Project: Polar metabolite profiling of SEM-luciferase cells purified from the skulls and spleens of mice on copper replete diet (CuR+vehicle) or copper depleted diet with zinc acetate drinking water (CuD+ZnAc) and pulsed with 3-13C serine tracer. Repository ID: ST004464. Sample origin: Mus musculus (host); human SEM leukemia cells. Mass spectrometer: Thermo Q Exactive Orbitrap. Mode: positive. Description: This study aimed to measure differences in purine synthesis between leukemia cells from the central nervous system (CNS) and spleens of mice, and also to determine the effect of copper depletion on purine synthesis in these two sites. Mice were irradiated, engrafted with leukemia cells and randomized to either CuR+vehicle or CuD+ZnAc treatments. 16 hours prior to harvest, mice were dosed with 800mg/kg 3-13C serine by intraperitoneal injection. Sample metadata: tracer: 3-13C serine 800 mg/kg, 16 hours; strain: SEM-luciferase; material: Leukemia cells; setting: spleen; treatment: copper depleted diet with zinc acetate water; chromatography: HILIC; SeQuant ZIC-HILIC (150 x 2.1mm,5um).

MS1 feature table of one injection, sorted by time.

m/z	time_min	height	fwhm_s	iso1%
354.211	12.35	5.2e4	13	-
368.145	12.35	4.8e4	18	-
710.045	12.39	1.8e5	54	-
367.032	12.39	7.0e4	21	-
309.215	12.39	6.0e4	33	-
446.360	12.39	5.7e4	16	-
459.389	12.39	5.3e4	20	-
118.081	12.41	9.6e4	34	-
498.079	12.41	6.8e4	14	-
156.990	12.41	5.4e4	36	-
285.196	12.43	5.8e4	25	-
267.076	12.43	5.3e4	13	-
158.044	12.43	5.1e4	13	-
221.014	12.43	4.8e4	7	-
316.209	12.45	6.9e4	32	-
240.191	12.45	5.5e4	16	-
168.101	12.45	5.4e4	11	-
164.929	12.45	4.8e4	9	-
127.072	12.47	5.1e4	9	-
181.060	12.47	4.9e4	9	-
142.049	12.51	5.4e4	11	-
140.106	12.51	5.4e4	13	-
97.076	12.51	4.8e4	54	-
458.298	12.51	4.6e4	7	-
200.091	12.51	4.5e4	9	-
409.037	12.53	1.0e5	12	-
226.068	12.53	6.0e4	25	-
120.101	12.53	6.0e4	13	-
245.228	12.53	5.8e4	6	-
196.132	12.53	5.5e4	18	-
118.081	12.55	8.3e4	45	-
184.943	12.55	6.4e4	16	-
180.894	12.55	5.6e4	13	-
621.536	12.55	5.6e4	13	-
230.135	12.55	5.5e4	45	-
144.101	12.55	5.4e4	27	-
736.509	12.55	5.1e4	20	-
297.231	12.55	4.9e4	5	-
71.939	12.55	4.7e4	11	-
371.271	12.55	4.5e4	14	-
136.075	12.57	6.6e4	48	-
261.986	12.57	5.8e4	15	-
164.143	12.57	5.6e4	13	-
193.143	12.57	4.8e4	40	-
445.073	12.61	9.6e4	12	-
162.961	12.61	8.2e4	19	-
433.014	12.61	7.9e4	28	-
473.003	12.61	7.0e4	12	-
397.376	12.61	6.9e4	43	-
451.024	12.61	6.9e4	16	-
463.095	12.61	6.4e4	5	-
166.049	12.61	5.8e4	14	-
354.211	12.61	5.7e4	8	-
215.079	12.61	4.5e4	14	-
446.069	12.63	3.0e5	14	-
337.198	12.63	5.4e4	35	-
238.139	12.63	5.2e4	19	-
386.074	12.65	1.4e5	13	-
155.081	12.65	5.8e4	99	-
133.097	12.67	3.3e5	24	-
115.086	12.67	1.2e5	39	-
228.155	12.67	5.6e4	11	-
391.029	12.67	5.1e4	11	-
280.181	12.69	5.1e4	9	-
162.008	12.71	1.6e5	136	-
477.340	12.71	8.4e4	100	-
380.318	12.71	8.2e4	194	-
136.075	12.71	8.1e4	118	-
427.063	12.71	7.1e4	32	-
446.359	12.71	5.9e4	27	-
439.357	12.71	5.8e4	12	-
339.040	12.71	5.7e4	8	-
170.096	12.71	5.2e4	8	-
221.014	12.71	5.2e4	25	-
199.216	12.71	4.9e4	24	-
71.939	12.71	4.6e4	9	-
116.070	12.73	5.1e5	31	-
140.106	12.73	5.6e4	40	-
118.081	12.79	8.9e4	16	-
363.039	12.79	8.1e4	12	-
368.063	12.79	6.0e4	15	-
252.153	12.79	5.4e4	6	-
324.276	12.79	5.2e4	22	-
421.313	12.79	4.9e4	40	-
119.085	12.81	1.8e5	47	-
164.006	12.81	6.9e4	134	-
351.039	12.81	5.6e4	22	-
272.178	12.81	5.2e4	28	-
137.070	12.82	6.9e4	95	-
114.115	12.82	6.4e4	64	-
163.075	12.82	6.1e4	29	-
70.065	12.82	5.8e4	33	-
177.086	12.82	5.2e4	13	-
470.085	12.84	9.1e4	35	-
490.942	12.88	8.4e4	16	-
586.960	12.88	7.0e4	11	-
658.476	12.88	5.5e4	31	-
164.143	12.88	5.4e4	13	-
371.003	12.90	5.4e5	16	15
392.985	12.90	1.7e5	18	-
523.965	12.90	1.5e5	18	-
545.932	12.90	1.1e5	16	-
563.944	12.90	9.1e4	19	-
368.145	12.90	4.5e4	5	-
307.066	12.92	2.4e5	14	-
160.133	12.92	4.6e4	18	-
331.016	12.94	2.7e5	18	-
386.977	12.94	7.8e4	12	-
130.086	12.94	7.2e4	61	-
238.085	12.94	6.6e4	29	-
162.091	12.94	6.3e4	104	-
226.068	12.94	5.7e4	11	-
163.147	12.94	5.3e4	15	-
166.049	12.94	5.0e4	8	-
191.053	12.94	4.7e4	8	-
202.143	12.94	4.6e4	45	-
329.045	12.96	8.5e4	12	-
263.080	12.96	6.6e4	7	-
377.307	12.96	6.4e4	31	-
535.059	12.96	5.7e4	39	-
147.091	12.96	5.3e4	25	-
343.131	12.96	5.0e4	28	-
195.185	12.96	5.0e4	9	-
137.107	12.98	5.2e4	33	-
439.357	12.98	4.9e4	16	-
174.112	12.98	4.7e4	21	-
121.028	13.00	5.6e4	65	-
236.160	13.00	4.6e4	15	-
228.155	13.00	4.6e4	12	-
282.123	13.02	7.7e4	149	-
358.351	13.02	7.0e4	91	-
217.079	13.02	6.7e4	67	-
338.144	13.02	5.3e4	9	-
168.101	13.02	5.0e4	16	-
161.128	13.04	1.4e5	28	-
118.081	13.04	8.6e4	24	-
172.981	13.04	7.5e4	25	-
126.066	13.04	5.6e4	24	-
164.070	13.04	5.0e4	16	-
184.132	13.06	7.9e4	144	-
337.198	13.06	6.6e4	7	-
333.286	13.06	6.2e4	40	-
464.345	13.06	5.4e4	6	-
187.199	13.06	5.4e4	31	-
230.182	13.06	4.6e4	8	-
224.089	13.08	5.8e4	65	-
114.066	13.08	4.7e4	12	-
123.099	13.12	5.4e4	59	-
143.081	13.12	4.7e4	18	-
415.367	13.14	4.5e4	9	-
361.021	13.16	7.3e4	16	-
519.227	13.16	5.5e4	15	-
709.758	13.16	5.3e4	8	-
178.049	13.18	4.9e4	21	-
142.049	13.18	4.9e4	48	-
180.894	13.18	4.7e4	8	-
382.111	13.20	1.4e5	179	-
312.264	13.20	1.0e5	253	-
368.079	13.20	8.4e4	116	-
178.158	13.20	6.0e4	118	-
228.155	13.20	5.2e4	44	-
449.312	13.22	1.6e5	161	-
118.081	13.22	8.3e4	24	-
183.964	13.22	6.9e4	36	-
301.273	13.22	5.9e4	91	-
226.068	13.22	5.7e4	8	-
316.209	13.22	5.0e4	11	-
324.276	13.24	5.4e4	27	-
307.256	13.24	5.3e4	25	-
710.045	13.26	7.4e4	15	-
256.958	13.26	6.2e4	13	-
181.033	13.28	8.9e4	120	-
165.113	13.28	6.7e4	121	-
208.095	13.28	5.7e4	28	-
520.299	13.28	4.6e4	12	-
162.054	13.30	5.8e4	65	-
225.193	13.30	5.3e4	16	-
439.357	13.30	5.0e4	6	-
196.006	13.30	4.9e4	12	-
236.124	13.30	4.6e4	29	-
173.117	13.30	4.5e4	9	-
234.978	13.32	1.3e5	18	-
709.901	13.32	6.4e4	14	-
464.344	13.32	5.8e4	14	-
252.153	13.32	5.7e4	38	-
171.076	13.32	4.6e4	14	-
309.029	13.33	3.1e5	178	-
179.034	13.33	2.0e5	122	-
118.090	13.33	1.0e5	122	-
160.075	13.33	6.6e4	72	-
169.133	13.33	6.4e4	60	-
119.039	13.33	6.3e4	49	-
370.313	13.33	6.1e4	81	-
333.286	13.33	5.9e4	25	-
166.049	13.33	5.5e4	28	-
238.176	13.33	5.5e4	36	-
267.076	13.33	5.4e4	18	-
194.080	13.33	5.2e4	69	-
796.510	13.33	5.2e4	27	-
240.191	13.35	6.6e4	75	-
709.483	13.35	5.6e4	26	-
184.096	13.35	5.4e4	5	-
356.151	13.35	5.1e4	19	-
126.066	13.35	4.8e4	14	-
166.097	13.37	5.9e4	101	-
254.102	13.39	9.7e4	248	-
254.205	13.41	6.0e4	64	-
118.081	13.47	9.6e4	22	-
377.307	13.47	5.4e4	28	-
143.081	13.47	4.9e4	45	-
503.035	13.47	4.7e4	11	-
119.085	13.49	1.8e5	28	-
240.239	13.49	1.0e5	327	-
446.069	13.49	9.3e4	20	-
463.045	13.49	7.6e4	21	-
734.949	13.49	5.9e4	20	-
208.095	13.49	5.7e4	29	-
280.181	13.49	5.5e4	40	-
118.091	13.49	4.6e4	13	-
498.079	13.49	4.5e4	9	-
445.310	13.51	6.4e4	11	-
194.080	13.51	6.0e4	13	-
115.086	13.51	4.7e4	11	-
256.148	13.51	4.6e4	8	-
254.169	13.51	4.5e4	13	-
221.000	13.53	5.1e4	15	-
97.076	13.53	4.7e4	28	-
137.107	13.53	4.6e4	14	-
301.129	13.53	4.5e4	6	-
145.985	13.55	4.5e4	13	-
164.070	13.57	5.5e4	7	-
272.178	13.57	5.4e4	48	-
229.175	13.57	4.8e4	16	-
178.049	13.59	4.8e4	7	-
322.063	13.61	4.6e5	13	16
344.043	13.61	3.1e5	13	-
337.315	13.61	5.5e4	38	-
304.055	13.61	5.2e4	6	-
165.050	13.61	4.7e4	28	-
316.209	13.61	4.6e4	20	-
367.116	13.63	6.8e4	8	-
243.201	13.63	5.1e4	22	-
226.141	13.63	4.7e4	8	-
223.093	13.63	4.6e4	21	-
337.198	13.65	5.4e4	16	-
238.139	13.65	4.7e4	19	-
459.048	13.67	7.7e4	61	-
246.175	13.67	7.5e4	24	-
556.408	13.67	5.7e4	16	-
121.039	13.67	5.5e4	67	-
658.476	13.71	5.1e4	13	-
118.082	13.73	9.9e4	25	-
324.276	13.73	6.2e4	24	-
280.181	13.73	4.9e4	26	-
419.060	13.75	2.1e5	67	-
714.777	13.75	1.0e5	11	-
481.053	13.75	7.6e4	21	-
830.427	13.75	7.5e4	91	-
174.112	13.75	6.0e4	28	-
154.129	13.75	5.4e4	9	-
143.045	13.75	5.1e4	47	-
421.313	13.75	5.0e4	6	-
164.070	13.75	4.7e4	14	-
130.086	13.77	2.7e5	21	-
119.085	13.77	2.0e5	52	-
243.052	13.77	6.3e4	14	-
129.102	13.77	5.5e4	29	-
146.153	13.77	5.4e4	12	-
127.072	13.77	5.1e4	37	-
123.091	13.77	4.9e4	40	-
226.141	13.77	4.7e4	8	-
709.902	13.79	7.2e4	18	-
187.199	13.79	6.5e4	39	-
714.943	13.79	6.4e4	18	-
168.101	13.79	5.5e4	55	-
714.610	13.81	1.4e5	31	-
154.123	13.83	2.2e5	18	-
177.108	13.83	9.3e4	21	-
137.116	13.83	8.2e4	20	-
90.094	13.83	8.0e4	27	-
166.049	13.83	5.5e4	34	-
337.315	13.83	5.4e4	15	-
333.286	13.83	5.0e4	14	-
142.049	13.83	4.6e4	29	-
714.861	13.84	1.3e5	16	-
356.151	13.84	5.8e4	38	-
89.071	13.84	4.5e4	9	-
714.777	13.86	1.2e5	29	-
199.090	13.86	9.1e4	25	-
300.205	13.86	5.9e4	12	-
221.000	13.86	5.7e4	15	-
171.076	13.86	5.7e4	26	-
283.181	13.86	5.5e4	26	-
238.103	13.86	4.6e4	16	-
257.216	13.88	4.9e4	25	-
182.117	13.88	4.5e4	8	-
156.029	13.92	5.8e4	52	-
136.100	13.94	8.3e4	24	-
121.028	13.94	5.9e4	36	-
202.143	13.94	5.7e4	11	-
338.143	13.94	5.5e4	13	-
206.065	13.94	4.5e4	11	-
779.487	13.96	1.1e5	16	-
118.081	13.96	9.2e4	25	-
377.307	13.96	6.3e4	9	-
237.159	13.96	5.7e4	33	-
299.246	13.96	5.3e4	22	-
307.255	13.96	5.0e4	27	-
238.085	13.96	4.9e4	26	-
173.116	13.96	4.5e4	18	-
114.115	13.98	5.1e4	12	-
115.086	13.98	5.0e4	16	-
181.158	13.98	4.7e4	20	-
358.351	13.98	4.5e4	13	-
392.984	14.00	9.6e4	19	-
371.003	14.02	2.0e5	20	-
714.694	14.02	1.4e5	8	-
600.965	14.02	6.5e4	19	-
126.066	14.02	5.4e4	11	-
120.101	14.02	5.1e4	19	-
308.058	14.02	4.6e4	6	-
157.169	14.04	2.6e5	180	-
349.024	14.04	1.3e5	24	-
166.097	14.04	5.0e4	18	-
366.048	14.06	5.1e5	20	17
714.861	14.06	8.6e4	11	-
155.081	14.06	6.5e4	11	-
152.016	14.06	6.0e4	15	-
174.112	14.06	5.2e4	16	-
151.086	14.06	4.7e4	16	-
137.107	14.06	4.6e4	15	-
281.020	14.08	8.1e4	20	-
162.054	14.08	6.5e4	81	-
401.011	14.08	6.5e4	16	-
284.187	14.08	5.3e4	20	-
254.205	14.08	5.0e4	18	-
236.124	14.08	4.6e4	7	-
278.202	14.08	4.6e4	11	-
226.141	14.08	4.6e4	12	-
118.081	14.10	9.6e4	27	-
309.215	14.10	7.3e4	89	-
520.299	14.10	5.4e4	20	-
236.160	14.10	4.9e4	27	-
127.072	14.10	4.9e4	8	-
140.106	14.12	5.4e4	11	-
139.075	14.12	5.0e4	8	-
117.113	14.16	1.4e5	145	-
185.116	14.18	9.7e4	25	-
200.091	14.18	5.4e4	18	-
207.122	14.18	4.9e4	27	-
658.476	14.18	4.6e4	16	-
476.277	14.20	6.9e4	145	-
519.226	14.20	5.8e4	12	-
225.193	14.20	5.3e4	24	-
267.076	14.20	5.3e4	9	-
216.156	14.22	5.6e4	16	-
206.065	14.22	5.0e4	15	-
224.089	14.22	4.8e4	6	-
244.927	14.22	4.7e4	13	-
337.315	14.22	4.5e4	6	-
560.076	14.24	1.0e5	19	-
230.135	14.24	6.6e4	91	-
143.081	14.24	5.1e4	13	-
254.169	14.24	5.0e4	39	-
115.086	14.24	4.6e4	6	-
723.480	14.26	7.0e4	41	-
208.059	14.26	5.8e4	13	-
70.065	14.28	6.5e4	26	-
243.201	14.30	5.6e4	21	-
229.113	14.30	4.8e4	15	-
160.133	14.30	4.5e4	6	-
138.105	14.34	2.4e5	27	-
167.103	14.34	2.0e5	25	-
75.075	14.34	8.0e4	27	-
145.133	14.34	5.9e4	26	-
165.050	14.34	5.0e4	11	-
450.315	14.34	5.0e4	15	-
207.107	14.37	1.8e5	22	-
187.131	14.37	1.2e5	21	-
307.255	14.37	4.5e4	9	-
184.129	14.39	3.7e5	26	-
185.135	14.39	2.1e5	27	-
118.090	14.39	1.1e5	38	-
185.137	14.41	7.8e4	18	-
164.070	14.41	5.9e4	27	-
186.133	14.41	5.3e4	16	-
166.049	14.41	5.3e4	7	-
120.101	14.41	5.1e4	14	-
204.911	14.41	4.9e4	12	-
171.076	14.41	4.5e4	11	-
119.085	14.43	2.0e5	11	-
122.084	14.43	1.4e5	31	-
512.383	14.43	5.8e4	38	-
236.123	14.43	5.7e4	8	-
377.307	14.43	5.4e4	26	-
114.115	14.43	5.0e4	12	-
339.248	14.43	4.9e4	8	-
74.098	14.43	4.9e4	5	-
185.120	14.45	1.6e5	11	-
229.087	14.45	7.9e4	19	-
